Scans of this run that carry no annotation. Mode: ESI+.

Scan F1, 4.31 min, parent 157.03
79.0218, 100.0
107.0002, 10.8
116.0055, 21.4

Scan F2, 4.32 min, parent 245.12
86.0843, 3.3
88.9530, 4.1
99.0920, 59.1
114.1152, 17.4
144.0442, 4.6
166.9662, 7.5
169.0969, 29.7
184.9765, 5.4
231.1016, 22.1
245.1173, 100.0

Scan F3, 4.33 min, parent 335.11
91.0546, 7.2
114.0373, 19.5
160.0425, 100.0
176.0704, 87.8
189.0690, 8.8
335.1063, 4.3

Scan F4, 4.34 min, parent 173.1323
117.0700, 15.5
145.1011, 72.9
173.1324, 100.0

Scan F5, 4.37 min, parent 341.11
268.1076, 18.1
282.1234, 34.1
283.1312, 100.0
314.0953, 14.7
341.1063, 25.2

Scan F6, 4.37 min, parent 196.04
91.0547, 30.3
92.0581, 6.1
105.9170, 6.3
114.0375, 54.0
116.0529, 21.7
118.9251, 6.9
142.0321, 100.0
148.0755, 19.4
160.0432, 6.5
176.0707, 15.9
182.0374, 6.7
183.0457, 6.9
188.0371, 12.7
190.0208, 11.2

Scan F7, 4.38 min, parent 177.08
92.0581, 7.3
98.0241, 100.0
99.0274, 69.9
118.0412, 14.7
135.0679, 9.5
149.0232, 24.8
168.0776, 65.0

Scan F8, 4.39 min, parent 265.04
79.0218, 91.1
142.0323, 39.3
165.0708, 34.7
166.0742, 54.3
172.0100, 33.8
176.0704, 63.1
187.0297, 21.0
190.0207, 42.9
196.0353, 100.0
204.9645, 67.7
205.0406, 64.7
232.0122, 25.7
237.0628, 35.4
250.0206, 17.2

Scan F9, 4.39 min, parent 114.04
79.0548, 1.8
85.0114, 1.0
87.0267, 14.9
90.9481, 7.5
91.0578, 1.8
114.0374, 100.0

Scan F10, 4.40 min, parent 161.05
114.0374, 24.0
115.0411, 95.0
137.9867, 6.9
143.0357, 6.0
161.0460, 100.0

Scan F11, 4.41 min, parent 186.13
75.0266, 26.7
77.0059, 9.4
79.0215, 25.0
93.0371, 28.2
95.0163, 13.4
107.0525, 9.6
121.0680, 4.3
127.0938, 11.5
145.1041, 37.0
163.1147, 100.0

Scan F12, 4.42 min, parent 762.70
273.9357, 30.1
309.9482, 13.1
336.9587, 18.8
337.9423, 6.2
364.9538, 61.1
463.8623, 13.5
589.7595, 7.8
618.7624, 100.0
717.6719, 50.7

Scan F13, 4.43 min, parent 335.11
84.0813, 10.6
160.0425, 7.0
176.0705, 6.4
278.0897, 100.0

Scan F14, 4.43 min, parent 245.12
86.0844, 2.8
88.9530, 6.3
99.0920, 69.9
114.1154, 19.2
166.9662, 9.0
169.0970, 38.3
184.9771, 8.7
231.1016, 24.9
245.1173, 100.0

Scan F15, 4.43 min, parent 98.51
76.9988, 46.0
77.9997, 10.9
79.0218, 8.4
81.0704, 13.4
86.0041, 100.0
87.0047, 47.9
90.9480, 4.9
95.0093, 25.7

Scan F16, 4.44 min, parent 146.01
86.0040, 5.2
87.0445, 14.2
100.0218, 14.3
107.0001, 31.6
116.0054, 100.0
121.9662, 5.9
122.9698, 4.5
125.0099, 4.8

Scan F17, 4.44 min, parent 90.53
76.9988, 24.9
77.9888, 5.1
78.9953, 10.1
79.0184, 100.0
86.0039, 45.3
88.0001, 29.9
88.0047, 83.8
88.0236, 33.9

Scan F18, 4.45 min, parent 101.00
77.9967, 5.9
82.0115, 41.3
83.0496, 100.0
86.0041, 15.1
87.0018, 37.0
96.0070, 7.5
101.0037, 24.5

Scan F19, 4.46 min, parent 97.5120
76.9988, 41.7
79.0217, 7.0
86.0040, 100.0
95.0092, 21.3

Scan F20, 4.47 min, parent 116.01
75.0267, 97.4
76.9989, 22.9
78.0261, 4.7
86.0039, 49.5
88.0761, 12.8
92.9482, 8.8
93.0369, 100.0
95.0095, 10.1
98.0684, 5.3
107.0001, 11.3

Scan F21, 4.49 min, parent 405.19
122.0965, 19.2
304.0680, 6.5
333.0951, 5.7
344.1000, 100.0
361.1265, 4.7
387.1052, 8.6
388.0898, 4.2

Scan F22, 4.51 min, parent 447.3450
100.1126, 16.7
114.0377, 14.2
144.0443, 43.3
160.0425, 100.0
186.0547, 57.3
215.0815, 31.2
243.0760, 70.2
287.0486, 14.2
402.1122, 9.8

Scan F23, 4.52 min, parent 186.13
75.0267, 25.0
77.0059, 8.6
79.0216, 22.5
93.0370, 27.8
95.0163, 13.4
107.0526, 10.5
127.0939, 10.9
145.1042, 31.2
163.1147, 100.0

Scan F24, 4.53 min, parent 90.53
76.9989, 10.0
78.9952, 8.6
79.0183, 100.0
84.9462, 10.3
86.0040, 45.2
88.0002, 27.1
88.0047, 93.1
88.0237, 35.7

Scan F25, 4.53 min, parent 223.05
82.0531, 41.6
134.0600, 100.0
149.0233, 21.6
158.9761, 8.6
185.9634, 10.1
203.0617, 7.3

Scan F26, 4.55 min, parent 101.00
77.9967, 7.8
82.0115, 41.7
83.0496, 100.0
86.0041, 17.9
87.0019, 28.6
89.0026, 8.6
91.0168, 6.7
96.0070, 8.8

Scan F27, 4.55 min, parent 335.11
84.0812, 10.0
114.0374, 4.7
160.0425, 22.1
176.0704, 19.2
278.0896, 100.0

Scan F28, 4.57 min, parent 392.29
122.0965, 21.5
123.0999, 4.7
149.0232, 100.0
150.0266, 51.4
167.0338, 5.8

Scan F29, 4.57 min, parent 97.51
76.9989, 47.0
79.0218, 7.9
86.0040, 100.0
95.0093, 25.6

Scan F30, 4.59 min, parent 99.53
76.9988, 40.4
79.0219, 6.7
79.0548, 4.2
81.0703, 20.3
86.0041, 100.0
87.0020, 5.4
88.0048, 11.6
95.0093, 27.4
97.0101, 5.2

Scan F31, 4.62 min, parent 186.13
75.0266, 25.5
77.0059, 9.9
79.0215, 25.0
93.0370, 30.3
95.0163, 13.1
107.0526, 10.3
121.0681, 4.8
127.0938, 12.5
145.1042, 33.3
163.1147, 100.0

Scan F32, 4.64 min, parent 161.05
114.0374, 24.1
115.0411, 100.0
143.0356, 5.6

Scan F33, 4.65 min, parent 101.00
77.9968, 6.9
82.0117, 17.2
83.0496, 100.0
87.0018, 9.8
101.0035, 15.4

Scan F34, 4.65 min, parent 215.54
98.0239, 16.4
114.0374, 27.9
116.0530, 13.2
131.0145, 11.5
142.0320, 42.5
148.0064, 7.8
157.0118, 48.0
160.0423, 6.6
166.0171, 100.0
169.0170, 15.0
171.9914, 7.7
172.0100, 7.5
187.0276, 6.6
190.0204, 9.1

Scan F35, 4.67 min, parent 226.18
81.0704, 29.5
83.0860, 26.7
95.0859, 27.2
97.0652, 16.3
97.1016, 22.5
107.0858, 22.7
121.1012, 17.9
124.1121, 11.4
163.1479, 49.0
173.1324, 12.8
180.1745, 100.0
181.1585, 15.5
198.1852, 13.4
226.1799, 86.8

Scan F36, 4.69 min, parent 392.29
122.0966, 23.8
123.0999, 10.0
149.0232, 100.0
150.0266, 50.3
167.0336, 5.7

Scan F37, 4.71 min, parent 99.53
76.9988, 48.1
79.0218, 8.0
79.0547, 4.8
81.0704, 19.6
83.0861, 4.2
86.0041, 100.0
87.0021, 4.1
88.0048, 10.9
95.0093, 22.3
97.0098, 4.2

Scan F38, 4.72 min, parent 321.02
229.0524, 7.6
275.0132, 100.0
303.0082, 43.6
321.0186, 10.6

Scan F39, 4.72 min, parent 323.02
229.0524, 4.0
231.0493, 4.2
277.0103, 100.0
305.0052, 44.0
323.0157, 10.3

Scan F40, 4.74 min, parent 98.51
76.9989, 40.7
77.9995, 13.6
79.0219, 7.6
79.0548, 4.5
81.0705, 15.0
86.0041, 100.0
87.0046, 64.4
90.9481, 5.0
95.0093, 20.7

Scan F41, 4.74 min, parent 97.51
76.9988, 47.9
79.0218, 8.7
86.0040, 100.0
95.0092, 27.1

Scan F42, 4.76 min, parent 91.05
79.0185, 96.0
88.0047, 100.0
88.0233, 26.9
89.0024, 85.7

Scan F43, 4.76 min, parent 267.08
109.0707, 7.0
224.0569, 4.9
229.0527, 4.2
245.0657, 5.2
246.0748, 100.0

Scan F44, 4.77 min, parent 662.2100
121.0887, 6.9
136.0756, 8.7
149.0711, 100.0
149.0835, 22.4
151.0991, 4.0
162.0786, 23.0
182.0632, 38.8
268.1440, 4.0
279.1358, 5.6
282.1233, 86.0
296.1391, 5.0
297.1467, 82.6
328.1107, 10.6

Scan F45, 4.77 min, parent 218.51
76.9508, 4.5
84.0451, 4.5
105.0633, 4.6
134.9788, 19.5
152.9444, 42.1
159.0590, 5.3
170.9552, 100.0
188.9657, 30.3
188.9917, 7.3
197.9970, 18.7
207.0024, 20.3
214.0016, 8.1

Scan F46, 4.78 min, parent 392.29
122.0965, 12.7
123.1001, 4.4
149.0232, 100.0
150.0265, 50.2
167.0339, 5.2

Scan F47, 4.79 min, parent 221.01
111.0807, 4.0
163.1115, 15.0
188.9921, 16.5
191.0575, 35.0
192.0655, 7.3
193.1583, 7.6
197.9972, 85.4
203.0814, 18.0
207.0025, 100.0
214.0417, 7.7
216.0080, 9.3

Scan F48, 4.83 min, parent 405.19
116.0331, 6.6
122.0966, 19.9
144.0443, 11.9
145.0478, 10.8
160.0428, 5.8
162.0378, 25.4
163.0413, 11.9
172.0756, 6.6
173.0791, 6.6
244.0796, 13.4
304.0680, 6.7
333.0953, 6.4
344.1001, 100.0
387.1048, 9.0

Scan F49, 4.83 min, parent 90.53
75.8718, 4.8
76.9991, 9.2
79.0184, 100.0
87.0044, 5.5
88.0004, 24.0
88.0050, 83.3
88.0236, 21.4

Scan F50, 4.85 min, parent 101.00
82.0116, 25.0
83.0496, 100.0
87.0020, 23.4
96.0071, 4.6
101.0037, 7.8

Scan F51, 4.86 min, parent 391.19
122.0965, 24.5
144.0443, 11.8
145.0478, 9.2
149.0232, 100.0
160.0425, 13.9
161.0460, 6.5
167.0337, 5.8

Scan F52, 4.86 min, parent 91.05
79.0184, 61.7
88.0047, 64.8
88.0234, 19.0
89.0022, 100.0

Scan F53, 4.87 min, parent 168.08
101.1077, 8.3
116.9662, 0.6
122.1045, 3.6
140.1149, 0.6
150.0996, 2.0
168.0774, 100.0

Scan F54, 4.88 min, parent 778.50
122.0965, 7.4
182.0244, 46.4
265.0579, 40.3
351.9784, 5.3
359.2130, 5.7
377.2292, 100.0
732.6915, 6.5

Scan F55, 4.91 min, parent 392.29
122.0966, 16.3
123.1000, 4.4
144.0443, 17.3
149.0233, 100.0
150.0266, 48.3
162.0379, 12.5
167.0337, 5.3

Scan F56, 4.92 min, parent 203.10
105.0700, 4.9
119.0857, 5.0
133.0647, 4.3
144.0443, 9.3
147.0802, 12.8
161.0708, 100.0
161.0956, 6.5
182.0943, 10.4
189.0464, 8.4
195.0503, 62.5

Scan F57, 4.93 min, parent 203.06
144.0445, 6.9
161.0708, 100.0
189.0463, 9.6
195.0502, 29.0
203.0639, 28.6

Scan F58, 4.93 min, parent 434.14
114.0374, 15.5
116.0708, 7.6
144.0443, 51.9
160.0425, 100.0
172.0424, 4.0
186.0550, 22.3
218.0478, 4.1
287.0481, 18.2
384.1017, 4.1
402.1115, 4.7

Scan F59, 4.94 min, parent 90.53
76.9987, 8.7
78.9951, 6.5
79.0183, 65.2
86.0042, 8.6
87.0047, 5.6
88.0003, 15.4
88.0048, 100.0
88.0234, 34.4

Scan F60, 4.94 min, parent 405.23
122.0965, 16.8
344.1001, 24.0
346.1542, 5.8
364.1652, 100.0

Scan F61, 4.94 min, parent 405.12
122.0965, 17.6
344.1000, 26.7
346.1543, 5.9
364.1652, 100.0
405.1165, 63.2

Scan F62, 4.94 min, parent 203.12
144.0443, 11.2
161.0708, 100.0
182.0948, 7.5
195.0502, 38.1

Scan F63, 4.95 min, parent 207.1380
95.0494, 8.3
107.0855, 4.2
109.0650, 7.4
137.0597, 20.1
147.1168, 4.7
165.1272, 100.0
207.1376, 13.7

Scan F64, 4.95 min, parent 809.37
122.0965, 100.0
192.1017, 4.0
202.0861, 4.1
214.0861, 11.6
240.1015, 13.3
263.1540, 7.2
291.1487, 17.0
323.1748, 13.8
404.1964, 5.9
481.1967, 5.7
497.1917, 5.0
499.2070, 10.8
557.2128, 14.5
628.2647, 10.0

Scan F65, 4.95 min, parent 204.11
84.9602, 9.2
153.0589, 7.4
161.0706, 4.2
162.0740, 2.7
162.9734, 7.0
180.9842, 4.7
195.0503, 35.3
204.1075, 100.0

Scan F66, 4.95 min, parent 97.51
76.9988, 39.3
79.0218, 6.6
86.0040, 100.0
95.0092, 25.5

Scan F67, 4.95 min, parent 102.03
79.0184, 100.0
84.0529, 4.2
88.0006, 4.2
88.0236, 35.8

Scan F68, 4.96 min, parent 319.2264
105.0702, 26.6
111.0807, 30.7
131.0856, 44.4
133.0648, 24.9
145.1013, 24.4
147.0804, 28.0
147.1166, 24.1
161.1323, 26.0
173.1325, 35.6
185.1323, 31.1
203.1430, 57.2
273.2209, 53.5
283.2050, 33.1
301.2159, 100.0

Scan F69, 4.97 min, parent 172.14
100.1124, 7.0
137.1016, 76.1
162.0912, 5.5
172.1406, 100.0

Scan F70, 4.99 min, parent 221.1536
135.1169, 4.4
145.1011, 11.3
163.1116, 100.0
221.1532, 12.0

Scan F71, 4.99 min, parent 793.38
122.0965, 100.0
192.1017, 4.3
214.0860, 13.1
240.1015, 15.1
263.1539, 8.4
291.1489, 20.0
323.1747, 15.3
347.1747, 10.0
379.2025, 6.1
481.1968, 8.0
483.2122, 20.3
541.2180, 14.4
612.2703, 14.0
640.2653, 5.7

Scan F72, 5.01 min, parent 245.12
86.0847, 3.7
88.9528, 8.0
99.0920, 79.4
114.1152, 25.8
154.8339, 4.2
166.9665, 8.6
169.0969, 33.0
184.9758, 7.1
191.1587, 3.9
231.1016, 28.7
245.1169, 100.0

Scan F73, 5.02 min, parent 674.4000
271.0901, 4.9
368.2773, 5.2
369.2803, 6.6
417.1631, 9.2
418.1657, 16.4
419.1687, 11.8
434.1894, 8.6
435.1923, 15.8
436.1948, 10.6
571.3100, 11.4
572.3132, 42.3
573.3159, 100.0
674.3992, 12.9

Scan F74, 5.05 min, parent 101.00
77.9968, 8.6
82.0116, 14.8
83.0496, 100.0
86.0041, 6.8
87.0019, 15.4
101.0037, 11.1

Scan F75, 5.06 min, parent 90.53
79.0184, 100.0
84.9458, 9.0
86.0041, 9.4
87.0046, 7.2
88.0049, 98.8
88.0237, 29.5

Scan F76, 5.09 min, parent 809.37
122.0965, 100.0
192.1017, 4.0
214.0861, 5.8
240.1015, 10.4
263.1538, 4.7
291.1484, 8.8
323.1746, 7.2
499.2066, 5.5
557.2124, 18.6
628.2650, 4.2
646.2747, 6.2

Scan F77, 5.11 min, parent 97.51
76.9988, 40.9
79.0217, 9.5
86.0039, 100.0
95.0092, 24.8

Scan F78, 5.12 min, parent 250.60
98.9757, 100.0
116.9861, 68.8
121.0646, 14.0
133.1008, 4.2
134.9964, 20.9
140.0016, 10.5
143.0012, 8.7
147.0801, 10.7
158.0125, 11.2
161.0120, 4.4
161.0959, 11.4
175.1109, 4.4
200.0773, 8.3
209.0824, 10.4

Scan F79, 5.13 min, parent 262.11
98.9757, 100.0
116.9861, 62.0
121.0648, 11.7
134.9964, 24.6
140.0017, 13.5
143.0014, 8.4
158.0122, 11.6
161.0119, 7.3
161.0959, 14.1
200.0773, 16.8
209.0823, 13.4
230.0879, 9.6
239.1426, 7.0
257.1534, 8.0

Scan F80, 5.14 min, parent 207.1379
81.0704, 20.8
95.0495, 19.8
105.0701, 37.5
107.0857, 22.7
109.1014, 49.0
119.0857, 18.7
125.0962, 20.4
145.1010, 12.4
147.0803, 16.0
147.1168, 13.1
161.1323, 35.6
163.1115, 43.7
189.1272, 34.9
207.1377, 100.0

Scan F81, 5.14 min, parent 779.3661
122.0965, 100.0
214.0860, 8.4
240.1016, 12.2
263.1540, 7.3
291.1488, 14.1
323.1749, 11.1
467.1814, 4.7
469.1956, 11.8
527.2013, 12.4
556.2435, 4.9
588.2701, 6.3
598.2531, 8.2

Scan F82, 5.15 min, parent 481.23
79.0217, 13.5
121.0650, 5.8
163.1116, 50.2
265.1587, 5.6
283.1688, 6.4
285.1825, 5.0
301.1794, 4.9
307.1689, 7.9
313.1783, 5.1
325.1793, 13.6
343.1900, 50.1
361.1996, 14.9
385.1999, 6.5
403.2112, 100.0

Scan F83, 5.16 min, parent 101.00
82.0116, 19.8
83.0497, 100.0
87.0021, 16.4
101.0036, 6.2

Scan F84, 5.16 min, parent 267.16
105.0701, 18.2
107.0858, 17.7
121.1012, 17.7
133.1012, 15.8
145.1010, 25.9
149.0960, 36.4
161.1323, 24.0
163.1116, 22.7
173.0960, 19.0
179.1428, 32.5
189.1272, 27.7
207.1378, 100.0
225.1483, 62.9
246.0749, 27.5

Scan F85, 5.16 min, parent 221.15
145.1011, 12.2
163.1116, 100.0
203.1429, 4.2
221.1534, 13.2

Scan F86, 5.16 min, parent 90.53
78.9951, 5.1
79.0184, 100.0
84.9464, 4.9
86.0038, 15.0
87.0045, 10.0
88.0048, 91.7
88.0238, 29.9

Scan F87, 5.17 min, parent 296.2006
95.0860, 4.8
109.1014, 7.3
133.0647, 30.0
145.0646, 5.2
159.0803, 100.0
255.1740, 13.4

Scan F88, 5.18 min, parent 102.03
79.0184, 100.0
83.0102, 8.4
84.0531, 7.3
88.0005, 9.5
88.0236, 30.8

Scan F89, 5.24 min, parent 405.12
122.0965, 12.5
163.1115, 3.4
304.0677, 4.1
333.0957, 4.0
344.1001, 65.7
387.1056, 4.3
388.0903, 3.3
405.1165, 100.0

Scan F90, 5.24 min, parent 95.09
80.0625, 7.5
91.0545, 20.2
93.0703, 100.0

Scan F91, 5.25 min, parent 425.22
86.0969, 5.1
312.0969, 9.4
323.1028, 7.8
324.0968, 11.0
325.1038, 6.3
326.1125, 4.6
340.1285, 100.0
384.1809, 5.4
425.2180, 24.0

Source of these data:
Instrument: Q Exactive
Run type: standard
Dose: 10 uM
Material: mixture of 137 standard compounds
Method: Q Exactive
Data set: 137 Standarts QE No Background
Repository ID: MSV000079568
